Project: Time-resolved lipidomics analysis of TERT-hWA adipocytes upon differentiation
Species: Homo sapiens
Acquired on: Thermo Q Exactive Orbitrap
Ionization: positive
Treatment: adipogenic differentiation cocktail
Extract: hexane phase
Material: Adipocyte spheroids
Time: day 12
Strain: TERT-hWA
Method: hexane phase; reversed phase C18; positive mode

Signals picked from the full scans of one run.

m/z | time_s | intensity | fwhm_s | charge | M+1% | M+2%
283.1750 | 1157 | 8.0e4 | 38 | - | - | -
361.2224 | 1160 | 3.7e5 | 887 | - | - | -
885.7732 | 1160 | 3.4e5 | 48 | - | - | -
807.2147 | 1160 | 3.3e5 | 14 | - | - | -
925.7884 | 1160 | 3.2e5 | 11 | - | - | -
834.6060 | 1160 | 2.9e5 | 16 | - | - | -
791.6959 | 1160 | 2.8e5 | 14 | - | - | -
1097.6472 | 1160 | 2.0e5 | 24 | - | - | -
891.7816 | 1160 | 1.8e5 | 22 | - | - | -
453.3259 | 1160 | 1.8e5 | 1011 | - | - | -
546.3430 | 1162 | 2.0e5 | 51 | - | - | -
300.2021 | 1162 | 1.5e5 | 1013 | - | - | -
306.2426 | 1162 | 1.2e5 | 140 | - | - | -
380.3375 | 1165 | 3.0e5 | 1137 | - | - | -
577.5196 | 1165 | 2.7e5 | 13 | - | - | -
820.9811 | 1165 | 2.5e5 | 24 | - | - | -
309.2274 | 1165 | 1.7e5 | 1172 | - | - | -
311.2576 | 1165 | 1.6e5 | 24 | - | - | -
263.0814 | 1165 | 9.8e4 | 54 | - | - | -
795.6271 | 1168 | 2.4e5 | 16 | - | - | -
573.4873 | 1168 | 1.7e5 | 16 | - | - | -
582.5105 | 1170 | 3.0e5 | 40 | 1 | 34 | -
935.6495 | 1170 | 1.8e5 | 13 | - | - | -
846.8216 | 1173 | 3.2e5 | 16 | - | - | -
858.6387 | 1173 | 1.6e5 | 11 | - | - | -
477.3326 | 1173 | 9.4e4 | 45 | - | - | -
585.5273 | 1173 | 8.3e4 | 43 | - | - | -
852.7978 | 1176 | 2.5e5 | 16 | - | - | -
910.7863 | 1176 | 2.2e5 | 19 | 1 | 91 | -
495.4402 | 1176 | 1.7e5 | 11 | - | - | -
681.4889 | 1176 | 1.5e5 | 21 | - | - | -
298.3467 | 1176 | 1.1e5 | 43 | - | - | -
538.1637 | 1176 | 1.0e5 | 43 | - | - | -
368.4252 | 1176 | 7.1e4 | 37 | - | - | -
869.6885 | 1178 | 3.5e5 | 29 | 1 | 32 | -
789.6367 | 1178 | 2.1e5 | 16 | - | - | -
556.4940 | 1178 | 1.3e5 | 45 | - | - | -
475.4146 | 1178 | 8.8e4 | 48 | - | - | -
251.1639 | 1178 | 7.3e4 | 45 | - | - | -
281.1650 | 1178 | 6.8e4 | 40 | - | - | -
267.1585 | 1178 | 5.7e4 | 13 | - | - | -
881.6978 | 1181 | 1.7e5 | 24 | 1 | 60 | -
335.2211 | 1181 | 8.0e4 | 40 | - | - | -
338.2688 | 1181 | 6.2e4 | 19 | - | - | -
943.7163 | 1184 | 2.3e5 | 16 | 1 | 66 | -
956.8647 | 1184 | 1.5e5 | 37 | - | - | -
251.0001 | 1184 | 1.0e5 | 43 | - | - | -
260.1856 | 1184 | 9.8e4 | 48 | - | - | -
326.2535 | 1184 | 7.5e4 | 40 | - | - | -
823.6813 | 1187 | 3.0e5 | 32 | - | - | -
583.8784 | 1187 | 1.5e5 | 35 | - | - | -
778.7308 | 1187 | 1.1e5 | 19 | - | - | -
292.2843 | 1187 | 9.8e4 | 48 | - | - | -
441.7880 | 1187 | 8.4e4 | 13 | - | - | -
838.8387 | 1187 | 8.3e4 | 37 | - | - | -
269.1747 | 1187 | 6.7e4 | 40 | - | - | -
490.8692 | 1189 | 1.4e5 | 37 | - | - | -
907.6985 | 1189 | 1.3e5 | 13 | - | - | -
770.8498 | 1189 | 1.1e5 | 32 | - | - | -
771.6493 | 1189 | 8.5e4 | 21 | - | - | -
332.2792 | 1189 | 7.5e4 | 35 | - | - | -
431.9173 | 1189 | 6.7e4 | 40 | - | - | -
492.4050 | 1192 | 3.1e5 | 40 | 1 | 33 | -
478.3894 | 1192 | 1.9e5 | 40 | - | - | -
702.8646 | 1192 | 1.8e5 | 40 | - | - | -
422.8819 | 1192 | 1.8e5 | 37 | - | - | -
760.8215 | 1192 | 1.6e5 | 32 | - | - | -
787.6781 | 1192 | 1.1e5 | 27 | - | - | -
982.8786 | 1192 | 1.1e5 | 24 | - | - | -
309.2038 | 1192 | 9.2e4 | 37 | - | - | -
386.1514 | 1192 | 7.8e4 | 40 | - | - | -
651.8683 | 1192 | 6.7e4 | 24 | - | - | -
414.1827 | 1192 | 6.2e4 | 32 | - | - | -
324.2167 | 1194 | 3.2e5 | 35 | - | - | -
556.8601 | 1194 | 2.8e5 | 37 | - | - | -
383.2039 | 1194 | 2.5e5 | 40 | - | - | -
955.7723 | 1194 | 2.4e5 | 16 | 1 | 66 | -
284.9099 | 1194 | 2.2e5 | 37 | - | - | -
358.2010 | 1194 | 1.8e5 | 32 | - | - | -
891.7399 | 1194 | 1.8e5 | 27 | 1 | 66 | -
917.6981 | 1194 | 1.7e5 | 13 | 1 | 54 | -
447.9039 | 1194 | 1.7e5 | 35 | - | - | -
354.8943 | 1194 | 1.6e5 | 37 | - | - | -
576.5350 | 1194 | 1.5e5 | 29 | - | - | -
464.3734 | 1194 | 1.5e5 | 40 | - | - | -
429.2400 | 1194 | 1.4e5 | 21 | - | - | -
412.8532 | 1194 | 1.2e5 | 27 | - | - | -
437.8754 | 1194 | 1.0e5 | 27 | - | - | -
558.8575 | 1194 | 1.0e5 | 37 | - | - | -
480.8410 | 1194 | 9.3e4 | 27 | - | - | -
372.0660 | 1194 | 9.0e4 | 37 | - | - | -
569.4331 | 1194 | 9.0e4 | 13 | - | - | -
441.2974 | 1194 | 8.9e4 | 13 | - | - | -
380.2796 | 1194 | 8.7e4 | 29 | - | - | -
428.1983 | 1194 | 8.5e4 | 37 | - | - | -
560.4228 | 1194 | 8.1e4 | 37 | - | - | -
708.5099 | 1194 | 8.1e4 | 37 | - | - | -
340.9287 | 1194 | 7.7e4 | 32 | - | - | -
813.6379 | 1194 | 7.5e4 | 19 | - | - | -
305.2521 | 1194 | 7.4e4 | 21 | - | - | -
750.7946 | 1194 | 7.4e4 | 27 | - | - | -
261.2424 | 1194 | 7.3e4 | 48 | - | - | -
687.1999 | 1194 | 7.1e4 | 27 | - | - | -
772.2728 | 1194 | 6.9e4 | 32 | - | - | -
719.8544 | 1194 | 6.6e4 | 16 | - | - | -
488.8726 | 1197 | 3.8e5 | 37 | - | - | -
829.6678 | 1197 | 3.2e5 | 13 | 1 | 56 | -
335.1250 | 1197 | 2.6e5 | 29 | - | - | -
299.1101 | 1197 | 1.9e5 | 32 | - | - | -
410.8563 | 1197 | 1.7e5 | 32 | - | - | -
379.9164 | 1197 | 1.7e5 | 35 | - | - | -
824.6811 | 1197 | 1.6e5 | 32 | - | - | -
478.8436 | 1197 | 1.5e5 | 35 | - | - | -
328.0116 | 1197 | 1.4e5 | 476 | - | - | -
311.9290 | 1197 | 1.3e5 | 37 | - | - | -
342.8685 | 1197 | 1.2e5 | 40 | - | - | -
546.8308 | 1197 | 1.2e5 | 37 | - | - | -
614.8186 | 1197 | 1.1e5 | 35 | - | - | -
344.8657 | 1197 | 1.0e5 | 21 | - | - | -
815.7848 | 1197 | 1.0e5 | 19 | - | - | -
369.8875 | 1197 | 9.7e4 | 21 | - | - | -
281.1738 | 1197 | 8.8e4 | 32 | - | - | -
286.9071 | 1197 | 8.3e4 | 27 | - | - | -
253.2161 | 1197 | 8.3e4 | 56 | - | - | -
828.8069 | 1197 | 8.1e4 | 29 | - | - | -
548.8281 | 1197 | 7.7e4 | 24 | - | - | -
332.2061 | 1197 | 7.5e4 | 32 | - | - | -
700.2560 | 1197 | 7.3e4 | 37 | - | - | -
505.8630 | 1197 | 7.2e4 | 21 | - | - | -
301.9003 | 1197 | 6.7e4 | 19 | - | - | -
252.9970 | 1197 | 6.4e4 | 56 | - | - | -
320.3156 | 1197 | 6.2e4 | 21 | - | - | -
470.2452 | 1197 | 5.7e4 | 13 | - | - | -
912.8018 | 1200 | 3.5e5 | 37 | 1 | 58 | -
634.8767 | 1200 | 2.4e5 | 43 | - | - | -
624.8480 | 1200 | 2.3e5 | 43 | - | - | -
692.8349 | 1200 | 1.9e5 | 43 | - | - | -
515.8914 | 1200 | 1.3e5 | 35 | - | - | -
255.0585 | 1200 | 1.0e5 | 16 | - | - | -
328.0811 | 1200 | 1.0e5 | 48 | - | - | -
374.0630 | 1200 | 9.8e4 | 24 | - | - | -
358.2502 | 1200 | 8.0e4 | 21 | - | - | -
750.5593 | 1200 | 7.7e4 | 35 | - | - | -
626.8434 | 1200 | 7.7e4 | 27 | - | - | -
694.8308 | 1200 | 7.5e4 | 21 | - | - | -
274.8812 | 1200 | 7.3e4 | 24 | - | - | -
942.8486 | 1200 | 6.9e4 | 27 | - | - | -
284.9932 | 1200 | 6.9e4 | 37 | - | - | -
945.7314 | 1202 | 3.9e5 | 16 | 1 | 58 | -
953.8339 | 1202 | 2.6e5 | 24 | 1 | 50 | -
764.5733 | 1202 | 2.2e5 | 45 | 1 | 55 | -
1130.8127 | 1202 | 1.1e5 | 13 | - | - | -
420.3195 | 1202 | 1.1e5 | 457 | - | - | -
416.3732 | 1202 | 9.3e4 | 27 | - | - | -
356.2791 | 1202 | 8.9e4 | 45 | - | - | -
682.8078 | 1202 | 8.5e4 | 35 | - | - | -
261.1308 | 1202 | 8.3e4 | 56 | - | - | -
1128.7978 | 1202 | 7.4e4 | 13 | - | - | -
990.8736 | 1205 | 1.8e5 | 13 | - | - | -
252.1889 | 1205 | 1.6e5 | 989 | - | - | -
625.2364 | 1205 | 1.0e5 | 40 | - | - | -
399.3082 | 1205 | 9.4e4 | 40 | - | - | -
363.2520 | 1205 | 8.8e4 | 45 | - | - | -
433.3314 | 1205 | 8.5e4 | 35 | - | - | -
355.2887 | 1205 | 8.1e4 | 35 | - | - | -
272.1491 | 1205 | 8.1e4 | 53 | - | - | -
409.3716 | 1205 | 7.6e4 | 37 | - | - | -
274.1709 | 1205 | 6.9e4 | 24 | - | - | -
359.2403 | 1205 | 6.6e4 | 21 | - | - | -
937.7011 | 1208 | 2.5e5 | 21 | - | - | -
875.6742 | 1208 | 2.4e5 | 11 | - | - | -
1083.7027 | 1208 | 2.2e5 | 13 | 1 | 56 | -
1015.7134 | 1208 | 2.0e5 | 13 | 1 | 77 | -
978.8318 | 1208 | 1.5e5 | 13 | 1 | 43 | -
964.7221 | 1208 | 1.4e5 | 11 | - | - | -
857.7621 | 1208 | 1.4e5 | 11 | - | - | -
414.3130 | 1208 | 1.3e5 | 43 | - | - | -
879.6511 | 1208 | 1.3e5 | 11 | - | - | -
1151.6893 | 1208 | 1.3e5 | 11 | - | - | -
351.5775 | 1208 | 1.1e5 | 40 | - | - | -
976.8286 | 1208 | 1.0e5 | 21 | - | - | -
257.0994 | 1208 | 5.3e4 | 21 | - | - | -
603.5347 | 1210 | 2.7e5 | 19 | 1 | 45 | -
614.4845 | 1210 | 1.9e5 | 1180 | - | - | -
255.1953 | 1210 | 1.0e5 | 45 | - | - | -
425.3653 | 1210 | 9.0e4 | 53 | - | - | -
273.1389 | 1210 | 8.4e4 | 1102 | - | - | -
497.4241 | 1210 | 7.9e4 | 53 | - | - | -
939.7027 | 1213 | 1.9e5 | 27 | - | - | -
293.1968 | 1213 | 1.5e5 | 792 | - | - | -
584.4741 | 1213 | 1.3e5 | 784 | - | - | -
279.0934 | 1216 | 2.5e5 | 152 | - | - | -
556.4425 | 1216 | 2.0e5 | 446 | 1 | 49 | -
333.3001 | 1216 | 1.1e5 | 636 | - | - | -
853.8104 | 1216 | 1.1e5 | 13 | - | - | -
296.2072 | 1216 | 1.0e5 | 790 | - | - | -
644.4958 | 1216 | 9.6e4 | 45 | - | - | -
344.1044 | 1216 | 8.5e4 | 48 | - | - | -
848.5167 | 1218 | 3.1e5 | 21 | - | - | -
979.6698 | 1218 | 1.9e5 | 19 | - | - | -
